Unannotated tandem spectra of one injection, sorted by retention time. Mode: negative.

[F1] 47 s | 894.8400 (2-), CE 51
strong (>30%): 248.9593 112.9848
medium (5-30%): 452.9235 384.9359 316.9464 180.9727
weak (<5%): 317.9503 249.9642 114.9898 113.9909

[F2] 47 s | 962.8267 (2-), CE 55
strong (>30%): 248.9591 112.9853
medium (5-30%): 452.9243 384.9354 316.9449 180.9726
weak (<5%): 520.9103 384.8776 113.9886

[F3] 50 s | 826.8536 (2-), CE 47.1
strong (>30%): 248.9591 112.9850
medium (5-30%): 316.9478 180.9728
weak (<5%): 384.9345 384.9063 249.9641 113.9910

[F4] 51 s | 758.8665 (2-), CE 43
strong (>30%): 248.9589 112.9848
medium (5-30%): 316.9463 180.9698
weak (<5%): 384.9353

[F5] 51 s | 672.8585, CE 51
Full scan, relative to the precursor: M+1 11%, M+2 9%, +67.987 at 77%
strong (>30%): 112.9844
medium (5-30%): 180.9731
weak (<5%): 113.9825

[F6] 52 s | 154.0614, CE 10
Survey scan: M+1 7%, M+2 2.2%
strong (>30%): 154.0618 137.0334 137.0220 118.9396
medium (5-30%): 139.0426 138.0581 136.0485 136.0281 118.0263 112.0734 110.0697 108.0588

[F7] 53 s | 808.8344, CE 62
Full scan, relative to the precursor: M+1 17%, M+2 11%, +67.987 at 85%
strong (>30%): 112.9850
medium (5-30%): 248.9601 180.9731

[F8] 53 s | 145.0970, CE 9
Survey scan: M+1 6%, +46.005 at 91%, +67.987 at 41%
strong (>30%): 131.0190 106.0270

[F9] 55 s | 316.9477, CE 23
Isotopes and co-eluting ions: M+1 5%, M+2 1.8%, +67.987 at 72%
strong (>30%): 112.9850
weak (<5%): 114.9760 113.5684

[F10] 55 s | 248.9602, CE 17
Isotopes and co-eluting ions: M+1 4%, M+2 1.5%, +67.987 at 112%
strong (>30%): 112.9860

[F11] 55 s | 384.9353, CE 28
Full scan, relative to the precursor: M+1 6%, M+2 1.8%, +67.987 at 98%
strong (>30%): 112.9844
medium (5-30%): 114.9905
weak (<5%): 237.0907 113.9769

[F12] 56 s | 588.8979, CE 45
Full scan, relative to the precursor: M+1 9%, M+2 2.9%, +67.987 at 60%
strong (>30%): 112.9852
weak (<5%): 113.9869

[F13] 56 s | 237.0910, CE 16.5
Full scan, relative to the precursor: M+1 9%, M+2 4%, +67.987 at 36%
strong (>30%): 237.0915
medium (5-30%): 106.9809
weak (<5%): 235.0801 207.0678 194.0639 194.0486 193.0584 177.0353 136.0079 115.9025

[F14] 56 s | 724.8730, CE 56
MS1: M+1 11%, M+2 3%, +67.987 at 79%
strong (>30%): 112.9845
medium (5-30%): 180.9704
weak (<5%): 248.9614 237.0883 192.0888 184.0299 114.9841 113.9885 102.9516

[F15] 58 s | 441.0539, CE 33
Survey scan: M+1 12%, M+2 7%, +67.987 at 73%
strong (>30%): 237.0910
medium (5-30%): 238.0909 112.9848
weak (<5%): 239.0849 102.9541 102.9403

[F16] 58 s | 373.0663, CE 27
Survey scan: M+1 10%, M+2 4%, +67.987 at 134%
strong (>30%): 237.0905
medium (5-30%): 239.0886 238.0929 102.9550
weak (<5%): 145.0632 112.9853 104.9544 102.9410

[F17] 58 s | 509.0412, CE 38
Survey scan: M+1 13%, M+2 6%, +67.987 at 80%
strong (>30%): 237.0908
medium (5-30%): 238.0954 112.9833 102.9561
weak (<5%): 238.0720 102.9420

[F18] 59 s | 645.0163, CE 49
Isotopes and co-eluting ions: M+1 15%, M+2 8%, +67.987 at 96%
strong (>30%): 237.0904 112.9857
medium (5-30%): 239.0898 238.0934
weak (<5%): 306.0729 305.0696 305.0229 207.0495 102.9533

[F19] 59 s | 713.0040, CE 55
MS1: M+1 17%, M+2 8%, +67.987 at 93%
strong (>30%): 237.0905 112.9842
medium (5-30%): 305.0830 305.0506 263.9826 239.0747 238.0939 184.0545 116.0718
weak (<5%): 245.0005 182.0461 173.9436 149.0318 145.0628

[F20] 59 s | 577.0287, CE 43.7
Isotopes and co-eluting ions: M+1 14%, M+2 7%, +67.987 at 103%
strong (>30%): 237.0903
medium (5-30%): 238.0915 112.9852 102.9542
weak (<5%): 305.0825 239.0894 239.0658 238.0535 172.0243 145.0628 104.0358

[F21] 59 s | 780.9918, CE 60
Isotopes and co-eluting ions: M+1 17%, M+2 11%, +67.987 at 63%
strong (>30%): 237.0907 112.9849
medium (5-30%): 305.0820 272.0488 239.0926 238.0698 237.0511 206.0028 184.0558 167.0465 164.9083 145.0635 130.0838 102.9558

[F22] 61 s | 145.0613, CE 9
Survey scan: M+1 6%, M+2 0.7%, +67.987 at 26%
strong (>30%): 128.0514 128.0328 127.0508 127.0371 109.0425
medium (5-30%): 101.0703 100.0596

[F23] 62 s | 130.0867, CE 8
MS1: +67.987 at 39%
strong (>30%): 130.0860
medium (5-30%): 114.0217 113.0338

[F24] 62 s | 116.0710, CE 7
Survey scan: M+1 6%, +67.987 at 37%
strong (>30%): 116.0720 101.0054

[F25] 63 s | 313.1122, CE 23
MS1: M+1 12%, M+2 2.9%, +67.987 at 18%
strong (>30%): 145.0590 127.0513
medium (5-30%): 146.0655 128.0338 109.0411
weak (<5%): 313.1087 190.9435 183.0708 146.0496 134.0304 128.0541 112.9789 109.0212 104.0160

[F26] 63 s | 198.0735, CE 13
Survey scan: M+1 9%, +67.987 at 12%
strong (>30%): 131.0888 131.0454 130.0849
medium (5-30%): 132.0573 123.0531 115.0081 114.0067 113.0315 112.0509
weak (<5%): 113.1183 104.1424

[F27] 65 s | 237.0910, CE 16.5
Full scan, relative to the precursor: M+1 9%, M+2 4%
strong (>30%): 237.0913
weak (<5%): 235.0416 208.0617 207.0814 207.0387 192.9724 191.0226 180.0680 151.0367 136.0056 127.0520 125.9827 106.9810

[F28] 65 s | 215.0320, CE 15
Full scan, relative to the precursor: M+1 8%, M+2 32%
strong (>30%): 148.0426 145.0547
medium (5-30%): 145.9410 129.0536 127.0518

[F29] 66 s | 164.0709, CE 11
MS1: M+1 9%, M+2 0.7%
strong (>30%): 164.0691 147.0439 103.0530
medium (5-30%): 147.0156 118.0603 104.0549
weak (<5%): 148.0433

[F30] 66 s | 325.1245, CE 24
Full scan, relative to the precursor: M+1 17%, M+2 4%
strong (>30%): 145.0603 127.0505
medium (5-30%): 164.0723 148.0424 146.0781 146.0641 128.0358 109.0379
weak (<5%): 147.0627 147.0426 146.0353 130.0871 124.0076 101.0702

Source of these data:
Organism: Homo sapiens
Instrument: Agilent 6550 QTOF
Clinical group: unexplained infertility
Material: follicular fluid
Method: HILIC negative mode
Run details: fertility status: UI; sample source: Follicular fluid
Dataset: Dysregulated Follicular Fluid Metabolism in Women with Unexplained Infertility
